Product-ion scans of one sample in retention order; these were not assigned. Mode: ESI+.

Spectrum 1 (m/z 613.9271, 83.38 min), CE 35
HIGH [30-100%]: [269.0000, 293.1516, 313.1609, 353.1425, 365.0583, 369.3958, 381.3063, 451.2765, 497.3882, 553.3279, 587.1294, 595.2061, 596.3665, 604.2386]

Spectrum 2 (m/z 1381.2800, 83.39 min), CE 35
HIGH [30-100%]: [1011.2708]

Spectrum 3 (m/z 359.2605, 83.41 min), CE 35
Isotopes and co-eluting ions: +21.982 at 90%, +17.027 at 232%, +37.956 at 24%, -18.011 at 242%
HIGH [30-100%]: [341.1873]
MID [10-30%]: [251.3041]
LOW [0-10%]: [151.0399, 265.2968, 323.3915, 342.1551]

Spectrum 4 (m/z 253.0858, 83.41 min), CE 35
HIGH [30-100%]: [150.9987, 235.1284]
MID [10-30%]: [123.0493, 195.1523, 197.0515, 207.0819, 217.0453, 225.2168, 238.2960]
LOW [0-10%]: [154.9125, 177.2205, 183.1078, 193.1614, 211.1034]

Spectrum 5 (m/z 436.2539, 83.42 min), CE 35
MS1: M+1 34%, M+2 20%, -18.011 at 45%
HIGH [30-100%]: [418.3894]
MID [10-30%]: [175.1003, 325.0535, 348.2744, 364.9899, 376.3175, 377.4221, 378.3262, 391.0840, 400.9708, 417.2310, 419.2681]
LOW [0-10%]: [126.9763, 319.8036]

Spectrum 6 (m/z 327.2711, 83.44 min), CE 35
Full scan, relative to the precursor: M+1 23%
HIGH [30-100%]: [252.9132, 311.1949]
MID [10-30%]: [251.0241, 255.1695]
LOW [0-10%]: [175.0325, 177.0908, 187.0540, 197.1932, 199.1576, 271.2324, 283.3107, 287.8323, 293.2212, 312.2715]

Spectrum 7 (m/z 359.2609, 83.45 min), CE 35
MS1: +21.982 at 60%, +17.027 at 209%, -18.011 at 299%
HIGH [30-100%]: [341.3103]
LOW [0-10%]: [247.2717, 271.1782]

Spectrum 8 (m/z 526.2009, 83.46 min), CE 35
HIGH [30-100%]: [179.0910, 296.3092, 297.0071, 339.2709, 349.2230, 378.0413, 451.2661, 462.6682, 490.7390, 507.3983, 508.3036, 509.3141]
MID [10-30%]: [336.8004, 453.4286]

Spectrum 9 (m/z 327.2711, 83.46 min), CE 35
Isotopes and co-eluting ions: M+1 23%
HIGH [30-100%]: [310.1346]
LOW [0-10%]: [228.1471, 250.1309, 250.7967, 282.1601, 292.0360, 311.0885]

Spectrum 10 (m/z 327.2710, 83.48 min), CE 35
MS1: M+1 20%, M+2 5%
HIGH [30-100%]: [252.9786, 311.2063]
MID [10-30%]: [175.0047, 251.1077, 255.1405]
LOW [0-10%]: [136.9884, 159.1874, 196.9519, 215.1654, 229.2401, 268.9983, 282.8106, 297.0215, 312.2211]

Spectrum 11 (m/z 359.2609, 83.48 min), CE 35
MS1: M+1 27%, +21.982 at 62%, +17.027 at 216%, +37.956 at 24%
HIGH [30-100%]: [341.3311]
MID [10-30%]: [251.2132]
LOW [0-10%]: [134.9615, 197.0011, 247.2736, 265.1636, 311.7381, 313.1068, 323.0064]

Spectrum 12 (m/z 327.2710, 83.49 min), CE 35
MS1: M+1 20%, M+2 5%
HIGH [30-100%]: [310.1873]
LOW [0-10%]: [129.9684, 143.8317, 214.1595, 228.2031, 250.1472, 282.2419, 292.2169, 311.1353]

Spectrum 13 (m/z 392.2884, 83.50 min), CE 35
HIGH [30-100%]: [149.0429, 150.0453, 166.8361, 374.2953, 375.2890]
MID [10-30%]: [279.0328, 280.0335, 333.0511, 334.3220, 343.3051, 365.3917]
LOW [0-10%]: [313.2885, 319.1467, 356.0828]

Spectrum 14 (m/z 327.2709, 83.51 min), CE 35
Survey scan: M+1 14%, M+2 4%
HIGH [30-100%]: [252.9075, 311.1444]
MID [10-30%]: [250.9664]
LOW [0-10%]: [111.0266, 137.0386, 174.9647, 181.0482, 199.1697, 215.1963, 243.2041, 254.9997, 283.1246, 288.0127, 312.0354]

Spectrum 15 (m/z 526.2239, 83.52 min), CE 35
HIGH [30-100%]: [508.1290, 509.1379]
MID [10-30%]: [234.0985, 235.0971, 307.8196, 321.1854, 334.8600, 377.1808, 395.1528, 424.2797, 452.1723, 465.0134, 477.1184, 495.2374]

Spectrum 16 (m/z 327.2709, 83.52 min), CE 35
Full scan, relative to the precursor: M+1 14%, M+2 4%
HIGH [30-100%]: [310.1979]
LOW [0-10%]: [214.1980, 228.0599, 249.1554, 250.1542, 282.2361, 292.2878, 311.1644]

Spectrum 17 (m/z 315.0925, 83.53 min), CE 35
HIGH [30-100%]: [283.2014, 297.1214]
MID [10-30%]: [269.0908, 273.0629, 280.3194, 296.2458, 298.0500]
LOW [0-10%]: [169.1855, 210.1759, 227.0655, 259.2706, 270.8724, 279.2683, 286.3347]

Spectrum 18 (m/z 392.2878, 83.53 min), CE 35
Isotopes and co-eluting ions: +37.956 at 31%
HIGH [30-100%]: [148.9699, 149.9925, 166.9230, 343.2632, 374.2399]
MID [10-30%]: [167.9506, 279.1016, 279.8784, 357.1017]
LOW [0-10%]: [123.0796, 261.8932, 333.3229, 361.0936, 375.2542]

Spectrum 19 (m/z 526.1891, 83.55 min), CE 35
HIGH [30-100%]: [283.3506, 393.3000, 410.1609, 493.5516, 507.4496, 508.4650]
MID [10-30%]: [255.2284, 412.0863, 420.0942, 445.2553, 452.4363, 478.4194, 480.1214, 509.3518]

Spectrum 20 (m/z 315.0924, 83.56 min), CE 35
HIGH [30-100%]: [283.2299, 296.6871]
MID [10-30%]: [269.2624]
LOW [0-10%]: [183.0915, 230.9400, 237.1229, 255.1965, 259.2811, 273.2270, 274.0377, 279.1750, 284.3134, 290.7634, 301.0440]

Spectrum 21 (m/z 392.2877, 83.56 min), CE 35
HIGH [30-100%]: [148.9078, 149.9618, 167.0326, 280.1196, 374.2552]
MID [10-30%]: [191.1154, 239.2161, 260.3134, 307.2964, 325.3543, 343.6536, 357.2515, 370.2631, 375.1894]

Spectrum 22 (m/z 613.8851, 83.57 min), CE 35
HIGH [30-100%]: [221.0901, 293.2847, 321.3585, 367.3624, 395.1699, 423.2742, 441.2446, 469.3522, 481.2322, 482.5661, 525.3445, 526.6070, 594.9683, 596.3708]

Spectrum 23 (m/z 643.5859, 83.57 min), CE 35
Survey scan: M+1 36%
HIGH [30-100%]: [495.5064, 550.1871, 625.4357, 626.2914]
MID [10-30%]: [265.2139, 379.3705, 381.0468, 395.0488, 397.3575, 537.4952, 581.2197, 594.5575, 596.9404, 601.7557]

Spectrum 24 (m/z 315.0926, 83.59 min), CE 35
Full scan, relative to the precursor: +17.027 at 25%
HIGH [30-100%]: [283.1916, 296.3293, 297.1106]
MID [10-30%]: [269.0269, 278.7238, 298.2220]
LOW [0-10%]: [99.0315, 181.0773, 205.1683, 273.0293, 273.9128, 300.2645, 301.1532, 305.7776]

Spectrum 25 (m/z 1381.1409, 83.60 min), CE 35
HIGH [30-100%]: [419.2927, 605.4589, 1363.5702]

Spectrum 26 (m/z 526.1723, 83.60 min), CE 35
HIGH [30-100%]: [282.0634, 508.2003]
MID [10-30%]: [284.0922, 295.3243, 296.6829, 324.9491, 327.2599, 369.0402, 446.6562, 450.8196, 451.5480, 454.3559, 459.3148, 491.2983]

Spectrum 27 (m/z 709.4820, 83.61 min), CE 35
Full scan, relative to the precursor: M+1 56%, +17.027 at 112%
HIGH [30-100%]: [597.5527]
MID [10-30%]: [691.3379]
LOW [0-10%]: [367.1620, 477.0911, 505.3674, 519.8217, 523.4427, 527.1269, 554.0881, 570.9431, 577.4141, 661.4515, 673.6868]

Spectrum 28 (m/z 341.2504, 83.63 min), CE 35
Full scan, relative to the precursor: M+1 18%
HIGH [30-100%]: [325.2057]
LOW [0-10%]: [307.2794]

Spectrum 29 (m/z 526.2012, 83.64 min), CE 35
HIGH [30-100%]: [253.2111, 279.9973, 287.3029, 327.1979, 353.2189, 396.3016, 408.3546, 437.3425, 451.6949, 480.1993, 507.5383, 508.4174, 509.2748]
MID [10-30%]: [489.7010]

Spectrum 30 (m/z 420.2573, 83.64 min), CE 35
HIGH [30-100%]: [402.3639]
MID [10-30%]: [154.8348, 169.1342, 213.1308, 217.1652, 341.3077, 361.8776, 370.8876, 378.1608, 384.2615, 385.1720, 403.4893, 411.1867]
LOW [0-10%]: [364.1654]

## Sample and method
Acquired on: LTQ-FT (Thermo Fisher Scientific)
Sample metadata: a blank or control run
Study: LC-MS analysis of parsley
